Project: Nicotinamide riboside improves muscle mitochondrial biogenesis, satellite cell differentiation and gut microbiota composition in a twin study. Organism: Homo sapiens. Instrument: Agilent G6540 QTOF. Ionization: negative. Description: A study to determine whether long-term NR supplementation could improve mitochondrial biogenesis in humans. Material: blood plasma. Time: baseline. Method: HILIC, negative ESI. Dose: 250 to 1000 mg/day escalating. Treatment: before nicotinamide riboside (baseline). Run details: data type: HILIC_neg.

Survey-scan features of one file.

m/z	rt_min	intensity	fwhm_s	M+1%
558.985	5.68	8.7e2	6	-
490.995	5.69	1.1e3	99	-
546.999	5.69	1.1e3	6	-
567.000	5.69	9.8e2	25	-
396.994	5.69	9.3e2	13	-
447.002	5.69	8.7e2	6	-
394.991	5.69	8.3e2	4	-
438.996	5.70	8.5e2	24	-
350.991	5.71	1.1e3	12	-
555.002	5.71	8.2e2	13	-
635.001	5.71	8.2e2	13	-
386.993	5.72	1.1e3	12	-
382.994	5.72	1.0e3	12	-
198.049	5.72	9.7e2	2	-
338.993	5.72	9.2e2	15	-
465.000	5.72	8.8e2	12	-
268.989	5.72	8.8e2	13	-
499.002	5.72	8.3e2	8	-
315.042	5.73	1.2e3	14	-
388.994	5.73	9.4e2	12	-
502.998	5.73	8.4e2	28	-
598.997	5.73	8.3e2	8	-
426.990	5.74	1.1e3	4	-
534.996	5.74	8.8e2	17	-
458.994	5.74	8.5e2	6	-
719.007	5.74	8.3e2	10	-
523.002	5.75	1.1e3	3	-
446.993	5.75	9.7e2	13	-
552.997	5.75	8.9e2	42	-
218.989	5.76	1.3e3	22	-
450.995	5.76	9.5e2	12	-
470.996	5.76	8.9e2	28	-
302.989	5.77	1.1e3	9	-
259.001	5.77	9.6e2	14	-
529.000	5.78	8.9e2	20	-
318.989	5.78	8.9e2	4	-
430.995	5.78	8.7e2	9	-
468.998	5.78	8.7e2	10	-
562.996	5.78	8.5e2	17	-
392.988	5.78	8.5e2	4	-
436.992	5.79	1.2e3	12	-
486.997	5.79	1.1e3	15	-
454.998	5.79	1.0e3	14	-
672.993	5.79	1.0e3	15	-
316.996	5.79	9.8e2	4	-
659.001	5.79	9.8e2	10	-
380.997	5.79	9.6e2	7	-
536.999	5.79	9.4e2	17	-
729.001	5.79	9.3e2	17	-
422.999	5.79	9.1e2	8	-
442.996	5.79	8.8e2	24	-
613.005	5.79	8.7e2	12	-
516.998	5.79	8.7e2	30	-
415.005	5.79	8.4e2	6	-
594.993	5.79	8.4e2	20	-
132.868	5.79	8.3e2	11	-
761.015	5.79	8.3e2	6	-
322.993	5.79	8.2e2	24	-
538.996	5.79	8.2e2	22	-
358.997	5.80	1.3e3	11	-
344.988	5.80	1.1e3	31	-
374.994	5.80	1.1e3	9	-
581.006	5.80	1.1e3	8	-
314.989	5.80	1.1e3	8	-
294.988	5.80	1.0e3	7	-
390.996	5.80	9.9e2	4	-
341.001	5.80	9.5e2	15	-
506.996	5.80	9.5e2	17	-
478.997	5.80	9.4e2	28	-
418.996	5.80	9.2e2	12	-
625.001	5.80	9.1e2	8	-
220.986	5.80	8.9e2	9	-
585.000	5.80	8.9e2	13	-
535.004	5.80	8.6e2	7	-
725.008	5.80	8.5e2	4	-
565.004	5.80	8.3e2	6	-
474.989	5.80	8.2e2	12	-
324.993	5.81	1.1e3	11	-
456.993	5.81	9.9e2	35	-
458.989	5.81	9.0e2	8	-
292.989	5.83	1.0e3	11	-
332.996	5.83	9.8e2	17	-
370.997	5.83	9.0e2	7	-
522.993	5.83	8.7e2	4	-
679.007	5.83	8.6e2	11	-
482.992	5.83	8.5e2	13	-
558.995	5.83	8.4e2	8	-
665.000	5.83	8.2e2	19	-
372.994	5.84	9.5e2	13	-
379.003	5.84	8.9e2	6	-
476.996	5.84	8.7e2	6	-
333.001	5.84	8.6e2	7	-
431.000	5.84	8.5e2	6	-
467.000	5.85	9.5e2	9	-
695.005	5.85	8.5e2	5	-
540.996	5.86	8.6e2	7	-
496.995	5.86	8.6e2	17	-
610.998	5.87	8.6e2	34	-
473.001	5.87	8.4e2	6	-
339.001	5.87	8.2e2	4	-
396.995	5.88	1.0e3	16	-
652.996	5.88	9.5e2	10	-
312.995	5.88	9.4e2	10	-
598.997	5.88	9.0e2	27	-
348.994	5.88	8.4e2	17	-
334.994	5.89	8.4e2	8	-
406.996	5.90	9.4e2	15	-
614.997	5.90	9.1e2	11	-
284.997	5.90	8.4e2	16	-
488.994	5.91	8.9e2	6	-
358.993	5.92	1.1e3	5	-
432.995	5.92	9.5e2	51	-
382.996	5.92	9.2e2	12	-
388.994	5.92	8.4e2	7	-
616.992	5.92	8.2e2	5	-
468.994	5.93	1.3e3	43	-
262.995	5.93	8.8e2	5	-
348.989	5.93	8.4e2	7	-
418.993	5.94	1.0e3	12	-
202.997	5.94	9.9e2	7	-
651.006	5.94	9.7e2	10	-
368.992	5.94	9.2e2	35	-
655.000	5.94	8.8e2	23	-
336.995	5.94	8.6e2	3	-
280.984	5.94	8.6e2	14	-
342.988	5.94	8.4e2	20	-
306.999	5.95	1.2e3	9	-
434.995	5.95	1.0e3	35	-
501.000	5.95	9.9e2	23	-
518.997	5.95	9.7e2	20	-
522.996	5.95	9.3e2	24	-
426.993	5.95	9.0e2	9	-
448.995	5.95	8.8e2	10	-
422.995	5.95	8.6e2	6	-
638.997	5.95	8.5e2	13	-
438.997	5.96	1.0e3	39	-
350.991	5.96	9.7e2	19	-
428.994	5.96	9.5e2	35	-
228.990	5.96	9.0e2	13	-
656.995	5.96	8.9e2	17	-
505.001	5.96	8.8e2	31	-
605.000	5.96	8.8e2	42	-
603.000	5.97	9.5e2	12	-
392.992	5.97	9.2e2	15	-
600.994	5.97	8.8e2	9	-
306.995	5.97	8.8e2	10	-
526.999	5.97	8.5e2	6	-
592.999	5.97	8.2e2	32	-
366.999	5.98	1.0e3	5	-
417.000	5.98	8.9e2	23	-
324.995	5.98	8.8e2	13	-
414.994	5.99	1.1e3	10	-
384.995	5.99	8.7e2	3	-
783.013	6.00	8.9e2	21	-
294.985	6.01	1.2e3	7	-
186.103	6.01	1.0e3	15	-
400.990	6.01	9.3e2	10	-
338.998	6.02	9.2e2	5	-
476.992	6.02	9.0e2	6	-
623.001	6.02	8.8e2	4	-
524.997	6.02	8.3e2	15	-
378.994	6.03	9.4e2	8	-
550.991	6.04	8.3e2	13	-
356.992	6.05	1.0e3	12	-
484.995	6.05	9.9e2	49	-
573.001	6.05	8.7e2	5	-
470.990	6.05	8.7e2	4	-
579.004	6.05	8.6e2	20	-
135.030	6.06	1.2e3	2	-
615.007	6.06	9.3e2	7	-
582.999	6.06	8.5e2	12	-
564.997	6.06	8.3e2	17	-
388.997	6.06	8.3e2	2	-
606.997	6.06	8.3e2	37	-
358.996	6.07	1.3e3	10	-
596.999	6.07	9.7e2	23	-
454.996	6.07	9.4e2	3	-
613.000	6.07	9.3e2	28	-
450.998	6.07	8.9e2	4	-
763.002	6.08	1.0e3	37	-
569.001	6.08	9.7e2	20	-
387.000	6.08	8.9e2	8	-
529.003	6.08	8.7e2	5	-
372.999	6.09	8.5e2	8	-
256.987	6.10	9.7e2	30	-
861.000	6.10	8.5e2	24	-
376.990	6.11	1.2e3	12	-
356.996	6.11	1.1e3	24	-
400.995	6.11	9.1e2	7	-
488.992	6.11	8.7e2	20	-
352.988	6.11	8.7e2	7	-
406.992	6.13	8.2e2	2	-
306.998	6.14	8.7e2	4	-
418.997	6.14	8.5e2	9	-
408.992	6.15	1.0e3	21	-
552.996	6.15	1.0e3	7	-
520.997	6.15	9.0e2	9	-
614.997	6.16	9.0e2	9	-
248.964	6.17	1.3e3	2	-
566.996	6.17	9.4e2	53	-
